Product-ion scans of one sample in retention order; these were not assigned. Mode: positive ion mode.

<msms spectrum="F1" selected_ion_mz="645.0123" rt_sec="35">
<x>213.1064 310.9248 379.0071 395.9247 398.7205 403.4185 430.1272 441.4559 474.9032 485.5946 538.8244 539.2737 553.8972 571.6029 583.1920 617.5009 623.0267 627.1362 645.0120</x>
<I>16 18 15 12 13 11 11 14 12 21 13 21 18 14 18 15 10 17 100</I>
</msms>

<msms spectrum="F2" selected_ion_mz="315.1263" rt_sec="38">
<x>105.0411 142.1208 149.0124 149.0587 150.0626 151.9853 162.9881 165.0024 173.0915 192.0338 218.1284 222.9924 244.9749 245.1558 251.1345 269.0946 299.1590 302.9871 307.0904 308.8988 313.1760 313.1940</x>
<I>13 6 6 100 8 7 9 6 6 7 5 8 11 7 7 5 6 5 7 6 5 6</I>
</msms>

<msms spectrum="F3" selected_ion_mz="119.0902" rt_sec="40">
<x>78.9852 119.0909</x>
<I>27 100</I>
</msms>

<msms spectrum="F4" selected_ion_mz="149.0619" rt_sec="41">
<x>88.0774 95.0443 105.0369 124.0143 126.0253 130.0720 130.0890 131.9502 144.9816 149.0611</x>
<I>8 9 14 6 13 7 10 6 10 100</I>
</msms>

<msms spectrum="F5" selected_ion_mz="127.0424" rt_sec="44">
<x>82.0661 84.0176 84.0469 84.9599 97.9889 98.9894 102.9724 107.0166 109.0262 111.0349 114.0244 116.9633 116.9852 119.0375 124.0523 127.0393</x>
<I>2 2 2 22 2 2 9 2 1 1 3 2 2 1 2 100</I>
</msms>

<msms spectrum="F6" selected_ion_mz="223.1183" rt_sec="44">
<x>95.9769 119.0713 120.0795 137.1302 143.0753 157.1877 158.0988 162.9446 176.0748 176.1080 177.1129 177.9856 178.1101 188.9686 199.9935 202.0054 208.1362 215.8813 216.9742 216.9996 218.0911</x>
<I>6 17 11 6 4 7 22 5 7 100 12 5 5 6 5 7 4 3 9 5 4</I>
</msms>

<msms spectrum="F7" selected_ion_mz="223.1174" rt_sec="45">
<x>81.0714 97.9945 106.0775 117.0670 119.0733 131.0501 141.9601 143.0742 154.9414 158.0966 163.0328 172.9567 176.0792 176.1069 177.1106 182.9990 198.0685 201.0071 202.0363</x>
<I>6 5 10 6 16 6 5 8 8 36 8 6 26 100 25 5 8 5 10</I>
</msms>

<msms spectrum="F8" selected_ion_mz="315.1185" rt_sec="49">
<x>105.0351 111.0823 142.0477 146.9227 149.0255 149.0609 150.0516 150.0717 151.9813 159.0082 166.0899 192.0255 204.9549 210.0592 211.1425 218.0640 223.0829 237.0192 246.9944 249.2157 255.2069 261.1439 273.9929 296.2212 298.9151 312.9547 313.0971 313.2091</x>
<I>12 6 4 9 8 100 6 11 6 6 5 6 8 4 5 6 5 6 4 4 5 5 5 4 5 6 7 9</I>
</msms>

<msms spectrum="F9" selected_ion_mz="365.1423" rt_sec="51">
<x>145.9601 149.0275 167.0442 168.0339 187.1045 206.0592 219.0827 223.0649 224.9684 232.0182 235.0410 241.0258 249.0442 250.1145 260.0118 277.0401 290.0530 297.9194 313.0228 319.0020 321.9610 333.1438 342.9284 348.1398 360.8899 361.4457 363.1739 365.1384</x>
<I>7 9 8 7 14 14 9 12 9 12 10 10 9 7 9 9 10 9 11 8 9 9 7 7 7 7 15 100</I>
</msms>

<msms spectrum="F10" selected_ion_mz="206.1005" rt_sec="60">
<x>115.0588 118.0642 119.0593 132.0818 143.0770 144.0537 144.0844 146.0604 147.0609 159.0914 170.0570 188.0704 188.9755 189.0738</x>
<I>2 9 3 3 3 2 6 37 5 7 6 100 2 14</I>
</msms>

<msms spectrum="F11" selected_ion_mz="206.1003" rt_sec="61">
<x>115.0557 117.0583 118.0637 132.0797 142.0654 143.0747 144.0801 146.0610 147.0638 159.0932 160.1011 170.0580 188.0700 189.0750 206.0993</x>
<I>4 3 8 9 3 2 7 26 5 5 3 4 100 17 3</I>
</msms>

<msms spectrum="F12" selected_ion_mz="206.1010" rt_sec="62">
<x>118.0655 132.0808 142.0668 143.0665 144.0801 146.0604 147.0614 159.0911 188.0704 189.0754</x>
<I>10 4 3 3 7 27 3 7 100 11</I>
</msms>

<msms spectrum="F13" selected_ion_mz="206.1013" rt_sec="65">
<x>117.0573 118.0643 130.0630 142.0629 144.0827 146.0597 147.0614 159.0907 170.0602 188.0707 189.0753</x>
<I>2 8 3 2 12 31 3 10 2 100 12</I>
</msms>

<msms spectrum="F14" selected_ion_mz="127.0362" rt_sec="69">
<x>83.0498 84.9611 85.9634 97.0285 99.0456 102.9705 109.0291 112.9682 127.0397</x>
<I>2 32 4 2 2 13 4 2 100</I>
</msms>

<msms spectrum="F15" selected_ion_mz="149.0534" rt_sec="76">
<x>84.9612 97.0069 97.0301 99.0058 104.0084 105.0340 106.0413 120.9830 122.0196 126.9966 132.0040 146.0602 147.0383</x>
<I>57 28 42 38 37 100 43 38 75 42 43 54 60</I>
</msms>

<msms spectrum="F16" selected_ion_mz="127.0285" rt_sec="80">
<x>84.9602 105.0193 109.0205</x>
<I>100 14 11</I>
</msms>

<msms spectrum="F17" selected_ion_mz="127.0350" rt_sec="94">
<x>81.0336 84.0438 84.9604 86.9634 99.0274 102.9674 103.9761 105.0699 108.0313 108.0494 120.9887 127.0383</x>
<I>2 2 33 3 4 3 3 3 4 3 3 100</I>
</msms>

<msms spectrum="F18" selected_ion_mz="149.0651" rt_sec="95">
<x>77.0376 80.9430 84.9613 102.0261 105.0360 123.0146 126.9958 135.0391 139.9846 140.9491</x>
<I>70 70 53 63 53 80 70 100 77 87</I>
</msms>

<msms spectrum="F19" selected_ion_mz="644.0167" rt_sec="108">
<x>190.0304 235.0947 244.9683 295.9846 314.9565 315.1961 316.8732 332.0453 337.1096 350.9461 361.1324 362.9410 419.9836 438.9373 453.5242 465.1768 480.3465 482.8637 486.5322 489.8491 500.9835 510.0107 518.0176 530.0285 582.0101 602.0181 641.0008 644.0097</x>
<I>2 2 2 2 3 2 2 2 2 2 2 2 2 2 2 2 3 2 2 2 2 3 2 2 2 2 11 100</I>
</msms>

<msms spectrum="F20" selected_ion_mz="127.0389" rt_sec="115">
<x>84.9603 85.0476 88.0266 99.0464 100.0759 102.9582 109.0279 120.9855 127.0402</x>
<I>25 6 9 6 6 9 6 10 100</I>
</msms>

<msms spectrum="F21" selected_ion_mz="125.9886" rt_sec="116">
<x>84.0456 84.9603 98.0615 104.0218 107.0196 108.0450 109.0285</x>
<I>15 100 12 15 15 43 10</I>
</msms>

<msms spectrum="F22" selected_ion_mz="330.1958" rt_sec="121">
<x>84.9631 86.0958 126.0540 128.9883 137.0595 139.9767 149.0124 149.0594 156.0799 159.0177 163.0110 183.1318 187.1166 190.0476 197.0123 203.9951 207.1195 211.1392 221.0909 248.0328 250.0473 251.0859 267.0562 286.9657 289.0608 296.9876 312.2004 330.1978</x>
<I>6 9 6 8 8 7 5 100 10 5 7 7 5 4 4 4 7 5 5 4 6 6 5 6 4 4 9 15</I>
</msms>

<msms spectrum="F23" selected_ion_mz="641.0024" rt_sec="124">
<x>191.9787 192.0421 197.1272 284.9193 295.1894 299.0999 322.8233 335.9776 359.9273 361.9125 403.9310 412.9136 413.0781 431.0939 435.3015 455.7413 475.7036 481.4452 497.4036 502.1812 516.0691 529.8436 572.0972 576.8818 603.0090 609.0674 618.6616 641.0006</x>
<I>81 48 48 50 69 42 83 44 48 44 46 48 58 79 100 65 62 48 46 46 71 48 52 69 62 58 48 92</I>
</msms>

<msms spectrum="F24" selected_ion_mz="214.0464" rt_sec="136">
<x>95.0523 102.9698 120.9803 125.9891 134.0050 143.9967 153.0908 155.0185 156.0123 158.9277 160.9017 168.0027 171.0861 183.0130 195.0613 195.1012 195.1374 195.9075 201.1033 204.9395 214.0464</x>
<I>8 9 12 8 8 14 7 13 10 9 6 6 13 5 7 11 7 7 12 9 100</I>
</msms>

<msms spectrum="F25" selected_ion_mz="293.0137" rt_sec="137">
<x>95.0523 99.0399 113.0998 131.0851 136.9848 165.0372 168.9549 179.9955 181.9892 223.0212 231.0599 235.0510 247.0900 249.8994 255.8691 262.0661 269.9253 291.1053 293.0109</x>
<I>7 4 8 5 4 4 5 7 4 4 7 7 7 7 6 5 8 8 100</I>
</msms>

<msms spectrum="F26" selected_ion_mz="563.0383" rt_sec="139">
<x>186.0327 248.9219 257.0295 263.0977 271.0172 278.0373 285.0587 293.0137 294.0158 294.1506 295.0131 310.9589 311.0304 314.8587 344.0004 344.4256 344.9989 363.0180 364.0284 365.0132 411.9803 434.9642 471.5135 494.2508 497.9722 502.1007 506.0160 540.9553</x>
<I>5 4 4 6 8 4 6 100 20 4 11 5 8 4 5 5 5 5 5 4 6 5 5 4 8 5 4 5</I>
</msms>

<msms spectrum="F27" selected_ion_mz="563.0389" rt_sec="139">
<x>188.9413 271.0359 271.9877 292.9439 292.9773 293.0133 293.9811 294.0154 295.0001 296.0090 309.0811 311.0246 344.9622 380.1524 387.0027 387.0291 399.9789 407.6562 412.0670 419.0416 448.8444 449.8346 461.3548 462.0056 496.4898 498.9416 548.0955 561.2262</x>
<I>7 13 4 5 9 100 4 35 8 5 5 9 4 5 4 5 5 5 5 4 5 4 5 5 7 7 6 4</I>
</msms>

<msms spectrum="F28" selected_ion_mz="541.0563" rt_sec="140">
<x>105.0325 156.0120 157.0183 158.0048 195.1164 198.9564 208.0701 212.0342 230.9125 270.9843 271.0324 272.0331 272.1183 290.0183 304.9783 335.9988 337.1017 342.1165 365.0036 383.1029 390.9257 392.9303 445.0635 461.0788 480.1007 485.0438 486.1750 515.1288</x>
<I>5 37 4 5 4 4 5 5 5 6 100 10 8 9 4 5 4 5 5 4 4 8 5 6 5 5 4 4</I>
</msms>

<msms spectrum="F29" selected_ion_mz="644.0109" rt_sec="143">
<x>127.0390 176.0661 198.9929 203.0833 210.8998 212.9079 283.9546 286.9574 304.1139 352.9438 372.4223 373.0485 375.9269 414.8789 428.0159 441.0906 464.4214 484.7042 517.8984 518.0077 521.2280 523.0012 541.0501 545.9152 581.4650 601.3292 622.0367 644.0099</x>
<I>7 8 9 8 6 8 7 7 6 9 7 9 7 9 7 10 8 6 10 7 9 7 6 7 7 7 12 100</I>
</msms>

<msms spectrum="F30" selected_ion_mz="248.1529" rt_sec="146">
<x>91.0563 104.0638 113.1189 118.0424 129.1344 132.0407 145.0305 147.0471 148.0532 149.0128 154.0787 155.1178 156.1186 187.0954 192.9834 197.0979 204.1466 207.0260 208.0837 211.1129 218.0364 225.0905 226.0939 227.0704 229.2062 230.2055 240.1432 248.1510</x>
<I>14 8 10 8 9 10 12 17 8 15 8 39 7 7 9 18 8 9 7 7 10 100 20 15 29 13 15 86</I>
</msms>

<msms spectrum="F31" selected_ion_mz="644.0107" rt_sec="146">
<x>90.9756 126.0577 168.0707 177.0551 186.0650 217.1232 257.0080 314.1975 338.1075 359.6778 369.8583 393.9715 466.9542 472.8612 482.9675 483.1743 540.7265 542.8826 545.4139 561.1387 578.3358 586.4194 586.8771 587.4997 602.0339 635.4437 641.4936 644.0075</x>
<I>4 3 3 4 3 4 4 5 3 6 4 4 4 5 4 5 4 4 4 4 4 3 4 4 4 4 5 100</I>
</msms>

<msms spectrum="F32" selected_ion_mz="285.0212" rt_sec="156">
<x>83.0464 84.9586 93.0537 108.0451 147.0343 156.0127 157.0132 171.0421 183.1354 189.0436 197.0819 200.0624 203.0591 208.9299 233.0701 233.1452 256.0427 268.9729 270.8035 283.1367 285.0181</x>
<I>5 6 3 29 4 100 6 8 5 4 3 3 4 4 4 4 5 5 6 5 62</I>
</msms>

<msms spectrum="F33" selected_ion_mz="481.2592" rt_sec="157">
<x>118.0942 136.0773 186.8936 194.9419 197.0859 206.8972 221.0195 221.1006 228.0833 234.9995 245.0700 252.9656 262.0040 267.0574 278.1382 288.3435 299.9840 304.9090 332.4020 337.1015 338.0962 350.9946 366.2360 432.9358 434.0196 447.0231 465.3814 481.2618</x>
<I>6 6 7 9 9 6 6 8 5 5 6 6 8 7 6 6 6 8 10 6 6 7 5 5 7 5 5 100</I>
</msms>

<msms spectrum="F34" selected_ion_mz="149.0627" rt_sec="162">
<x>83.8652 97.9913 98.9859 102.0171 130.0889 132.0106 132.1021 134.9878 140.9425 149.0614</x>
<I>6 4 4 7 11 8 7 6 6 100</I>
</msms>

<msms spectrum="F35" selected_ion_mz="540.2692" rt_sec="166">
<x>119.0500 147.0444 174.1115 184.9478 185.0834 189.0149 203.0992 203.1133 204.0986 221.9970 267.0453 273.1663 277.1917 300.9125 301.0193 317.0493 328.0016 347.3610 351.9901 355.1968 374.9396 388.9665 393.9638 432.3362 471.1270 512.2818 517.5222 540.2703</x>
<I>9 27 25 8 8 14 7 8 22 7 7 7 8 12 9 8 9 9 8 9 8 7 8 9 9 8 11 100</I>
</msms>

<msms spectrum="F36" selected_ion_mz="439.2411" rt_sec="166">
<x>111.0474 119.0458 129.1382 147.0448 148.0479 153.0870 203.1219 204.0995 205.1042 206.1173 207.1200 218.1161 221.1277 223.1352 274.1947 275.1738 277.1921 280.8825 287.9536 292.2014 293.2052 294.2166 295.2137 295.2354 323.0925 324.0970 423.2132 439.2432</x>
<I>3 12 4 100 12 3 5 33 5 15 9 4 14 5 4 13 3 3 3 75 18 20 4 3 4 3 4 38</I>
</msms>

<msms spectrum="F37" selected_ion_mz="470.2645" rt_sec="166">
<x>91.0608 117.0315 120.0803 128.1078 129.0656 137.0640 146.0326 147.0459 177.0569 201.0048 204.1001 226.1121 236.1290 237.1023 253.1472 307.2095 315.1792 324.2261 334.0372 339.8835 346.0699 351.0094 362.8825 390.0222 410.4745 445.1281 468.2344 470.2666</x>
<I>10 10 9 9 9 11 9 46 20 13 17 9 48 10 12 15 11 15 9 9 9 9 10 9 10 9 23 100</I>
</msms>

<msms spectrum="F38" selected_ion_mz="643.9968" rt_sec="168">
<x>134.0872 194.0821 195.1107 197.1246 204.9770 221.0927 263.9500 300.0543 330.9278 334.0922 335.1938 342.2073 350.8581 356.8705 387.0042 400.9561 420.0630 449.2153 457.0413 479.5233 507.6847 507.8581 518.2698 528.4120 543.9525 555.2639 640.9979 641.5058</x>
<I>55 78 55 52 55 68 55 62 65 52 82 60 55 75 65 60 72 60 60 68 100 70 72 55 85 60 85 55</I>
</msms>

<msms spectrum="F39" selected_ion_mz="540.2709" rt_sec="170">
<x>114.0938 139.0926 147.0446 159.0123 171.1487 174.1131 175.0987 204.1025 213.9985 214.7794 245.1545 252.8581 275.1754 286.1165 292.1979 322.0777 337.1923 358.2132 376.9449 394.2394 395.2333 399.0181 415.8853 420.1385 421.2130 444.2467 447.0428 540.2691</x>
<I>6 10 28 5 10 45 7 34 5 5 7 5 11 5 5 5 5 12 5 11 5 6 5 5 6 6 5 100</I>
</msms>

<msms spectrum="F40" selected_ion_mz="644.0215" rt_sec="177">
<x>189.1025 298.9656 316.0285 324.0503 336.1937 343.9731 378.0000 387.9397 389.4333 396.0587 401.0773 409.2046 418.1349 432.5095 464.1902 487.3307 506.9039 508.9794 518.8967 525.0508 536.1225 538.0012 564.0541 575.0801 603.1517 612.7313 622.0443 644.0164</x>
<I>9 8 12 7 7 7 7 7 10 8 9 10 7 8 10 7 9 8 11 8 9 8 10 9 9 8 13 100</I>
</msms>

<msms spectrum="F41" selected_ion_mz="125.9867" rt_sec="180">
<x>84.9602 88.0241 124.0565</x>
<I>100 13 12</I>
</msms>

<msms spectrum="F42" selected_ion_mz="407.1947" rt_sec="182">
<x>85.0281 111.0672 117.0602 133.0991 179.0291 200.0922 218.9881 226.0036 253.1031 254.9280 256.0428 256.8994 257.9753 305.1851 312.9724 315.9662 321.1723 337.2032 339.2191 343.1040 355.8430 361.1340 368.0969 370.9995 371.7110 399.7561 400.2372 407.1983</x>
<I>10 7 8 7 9 7 10 9 7 9 9 9 11 12 9 7 8 14 18 9 8 8 11 9 9 9 9 100</I>
</msms>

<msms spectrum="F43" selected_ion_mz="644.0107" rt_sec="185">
<x>126.0559 190.0475 232.1821 248.0364 280.0545 338.1199 355.4087 371.0257 371.4461 423.4948 429.3698 447.9965 462.7608 468.3362 501.7573 517.0540 529.5696 539.6045 542.0361 557.8542 565.2765 589.0306 602.0275 609.1099 622.0242 628.3464 641.0005 644.0098</x>
<I>7 6 9 7 6 7 9 5 8 8 8 9 15 8 5 6 6 6 6 7 6 6 7 6 6 5 9 100</I>
</msms>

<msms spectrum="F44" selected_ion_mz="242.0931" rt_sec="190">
<x>76.9434 124.9913 127.0432 136.9297 137.0594 138.0643 140.9878 151.0386 161.9943 173.1486 181.0494 183.0719 208.9313 209.0365 215.0179 228.0288 229.0376 230.0264 238.9784 242.0970</x>
<I>7 6 9 8 31 5 6 8 5 9 10 7 11 13 18 5 10 5 8 100</I>
</msms>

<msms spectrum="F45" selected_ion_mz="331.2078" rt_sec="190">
<x>77.0067 105.0367 116.0712 116.9977 149.0580 150.0581 165.0717 168.0048 173.0113 188.9710 198.0727 211.1272 231.9294 258.1053 261.0196 272.0187 279.0813 281.9523 283.2097 287.0164 290.8808 295.2345 302.8612 329.1972 331.2098</x>
<I>8 13 10 9 29 10 9 8 8 9 6 7 9 9 6 5 9 9 7 8 8 7 7 29 100</I>
</msms>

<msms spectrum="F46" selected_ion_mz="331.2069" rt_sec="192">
<x>84.0793 105.0352 132.9737 137.0743 149.0597 149.9923 208.8867 209.0997 216.0023 219.0216 225.0147 225.0836 240.1391 243.1038 256.9451 270.1624 272.9627 275.1635 283.0368 287.1344 295.2016 307.0093 309.0816 312.8942 315.3129 325.0723 329.1947 331.2097</x>
<I>3 2 3 2 28 2 2 2 3 3 2 2 2 3 2 4 2 2 4 2 2 2 2 2 3 3 9 100</I>
</msms>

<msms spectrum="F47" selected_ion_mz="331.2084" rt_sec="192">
<x>105.0287 135.0398 149.0602 155.1465 158.9965 177.0136 179.0210 181.1549 182.9453 197.0181 235.9962 237.9195 268.0556 272.0586 280.0027 281.0963 282.0735 288.9298 290.9054 293.1037 294.0382 297.1595 307.1029 312.1323 313.1635 323.3684 329.1955 331.2087</x>
<I>2 1 7 1 1 1 3 1 2 2 2 1 2 2 1 1 2 1 2 2 1 1 1 1 1 1 12 100</I>
</msms>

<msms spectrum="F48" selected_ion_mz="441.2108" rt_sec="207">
<x>117.0386 117.0571 145.0301 158.9319 177.0541 179.0134 192.0624 201.9560 219.0235 225.0247 244.9639 247.0086 264.9268 265.1558 269.0465 277.0131 289.0667 291.1342 297.9066 307.3495 328.1724 334.1007 344.8647 351.0966 367.9516 374.9592 386.8798 441.2085</x>
<I>5 6 10 6 100 5 6 5 5 5 5 9 5 37 7 5 5 12 5 5 5 5 5 5 5 5 5 14</I>
</msms>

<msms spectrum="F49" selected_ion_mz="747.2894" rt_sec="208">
<x>127.0423 162.0552 307.9039 328.0629 376.0232 386.9145 399.0903 416.0807 433.1679 434.1761 437.3269 487.0728 491.1546 501.9320 512.0847 515.8034 519.2252 521.9681 531.3898 551.1489 563.6332 593.6808 647.2374 686.6570 689.5454 705.0743 732.1077 737.1641</x>
<I>9 12 9 11 14 9 7 8 100 34 9 12 9 9 10 9 9 11 14 7 9 10 10 9 11 9 9 8</I>
</msms>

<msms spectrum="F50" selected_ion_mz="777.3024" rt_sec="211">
<x>208.0602 238.9252 244.1299 291.0519 318.0931 401.1277 458.6681 463.1833 463.3104 464.0539 464.1900 465.1922 473.5070 498.5791 527.4750 538.8557 545.0358 549.0663 551.6191 559.4136 595.3986 612.8790 629.1411 649.4794 672.7680 683.1749 695.5580 761.2689</x>
<I>4 5 5 4 4 5 5 100 5 5 26 12 4 5 4 4 5 4 5 6 4 7 6 5 4 5 4 14</I>
</msms>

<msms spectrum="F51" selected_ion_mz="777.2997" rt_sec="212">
<x>351.9407 373.9146 374.1006 379.6629 386.0019 388.3953 389.8333 392.0872 411.7068 425.8185 433.0439 463.1828 463.3051 464.1860 465.1905 472.1397 474.8691 476.2118 494.5650 608.3251 633.5969 635.1440 640.0376 644.0052 681.8998 729.0651 768.0342 774.5546</x>
<I>6 6 6 6 6 10 7 6 8 6 6 100 7 23 6 6 7 6 6 6 12 7 8 6 6 6 8 10</I>
</msms>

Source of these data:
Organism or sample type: Homo sapiens
Mass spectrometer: impact
Preparation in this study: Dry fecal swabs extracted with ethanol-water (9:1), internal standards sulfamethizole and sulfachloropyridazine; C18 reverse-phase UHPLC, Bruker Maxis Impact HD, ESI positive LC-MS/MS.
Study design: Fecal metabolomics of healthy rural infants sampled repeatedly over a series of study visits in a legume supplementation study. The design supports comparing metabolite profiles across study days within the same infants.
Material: feces
Method: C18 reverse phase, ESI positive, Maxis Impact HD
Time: day 0
Extract: ethanol-water (9:1)
Clinical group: healthy
Dataset: Malawi Legume Study
Tags: Stool, metabolomics
